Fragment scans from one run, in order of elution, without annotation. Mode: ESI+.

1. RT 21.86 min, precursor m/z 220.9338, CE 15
107.086 (28)
120.951 (53)
120.954 (51)
128.065 (32)
128.910 (56)
130.926 (39)
131.907 (27)
137.059 (30)
138.931 (28)
140.959 (63)
148.915 (46)
150.910 (55)
150.984 (87)
151.923 (23)
162.906 (54)
165.916 (32)
171.110 (34)
180.003 (55)
180.917 (100)
189.968 (31)
204.950 (27)
207.037 (39)

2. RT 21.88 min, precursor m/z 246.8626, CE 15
110.906 (40)
112.901 (33)
114.950 (16)
115.053 (15)
118.920 (63)
128.063 (23)
128.894 (49)
134.913 (22)
144.916 (100)
149.111 (15)
156.886 (26)
158.943 (21)
160.909 (20)
162.906 (33)
162.939 (22)
170.867 (22)
170.891 (17)
172.865 (44)
198.931 (20)
206.918 (18)
211.059 (55)
230.095 (17)

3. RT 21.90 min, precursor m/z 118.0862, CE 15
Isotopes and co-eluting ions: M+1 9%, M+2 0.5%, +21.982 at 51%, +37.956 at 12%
102.095 (15)
103.200 (100)
104.715 (45)
106.574 (15)
107.618 (14)
112.136 (12)
113.333 (19)
118.085 (16)

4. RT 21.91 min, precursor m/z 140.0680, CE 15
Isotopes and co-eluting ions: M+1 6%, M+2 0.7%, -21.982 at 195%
104.854 (54)
131.045 (100)

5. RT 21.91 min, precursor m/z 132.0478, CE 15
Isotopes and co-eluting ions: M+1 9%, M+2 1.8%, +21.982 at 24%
100.016 (100)

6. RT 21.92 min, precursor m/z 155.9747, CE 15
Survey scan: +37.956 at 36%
113.964 (100)
114.949 (47)
114.964 (32)
132.061 (22)
138.964 (53)

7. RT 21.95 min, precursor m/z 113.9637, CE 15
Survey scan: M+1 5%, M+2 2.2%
100.536 (43)
105.522 (100)
107.655 (34)

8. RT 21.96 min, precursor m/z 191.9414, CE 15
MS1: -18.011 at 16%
102.087 (11)
107.050 (65)
111.969 (7)
114.952 (10)
120.969 (8)
123.971 (9)
132.905 (100)
134.892 (58)
135.044 (16)
136.946 (24)
150.915 (6)
152.904 (25)
153.914 (11)
161.071 (29)
164.067 (17)
165.848 (10)
178.076 (11)
179.864 (6)

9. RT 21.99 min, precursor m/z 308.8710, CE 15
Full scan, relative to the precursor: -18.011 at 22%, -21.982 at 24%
108.044 (12)
127.049 (11)
156.077 (32)
156.985 (11)
164.932 (10)
180.913 (11)
188.910 (10)
190.211 (9)
193.236 (12)
194.877 (10)
208.017 (11)
209.873 (100)
209.878 (31)
210.884 (11)
222.905 (10)
222.914 (16)
227.882 (38)
227.967 (12)
233.844 (11)
272.889 (12)
274.849 (11)
282.338 (11)

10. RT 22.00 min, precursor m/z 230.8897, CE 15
116.943 (33)
124.919 (33)
128.872 (25)
130.899 (18)
132.902 (95)
134.894 (15)
140.069 (50)
146.095 (28)
148.909 (46)
149.005 (34)
150.906 (24)
152.904 (100)
156.961 (16)
158.933 (41)
159.079 (21)
166.919 (23)
173.933 (65)
191.934 (21)
191.941 (17)
198.926 (17)
198.930 (49)
218.072 (15)

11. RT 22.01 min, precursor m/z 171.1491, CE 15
116.933 (79)
120.953 (71)
122.994 (58)
132.926 (88)
138.963 (100)
158.098 (35)

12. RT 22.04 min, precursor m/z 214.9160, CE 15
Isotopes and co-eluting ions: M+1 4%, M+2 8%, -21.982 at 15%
107.896 (43)
112.146 (36)
112.967 (59)
114.961 (41)
120.952 (31)
124.916 (31)
128.902 (39)
130.065 (39)
136.907 (26)
138.964 (38)
140.910 (29)
140.960 (59)
150.907 (92)
153.874 (48)
158.889 (31)
164.974 (52)
172.039 (44)
173.912 (26)
178.907 (57)
192.840 (100)

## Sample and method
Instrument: Waters SYNAPT G2-S
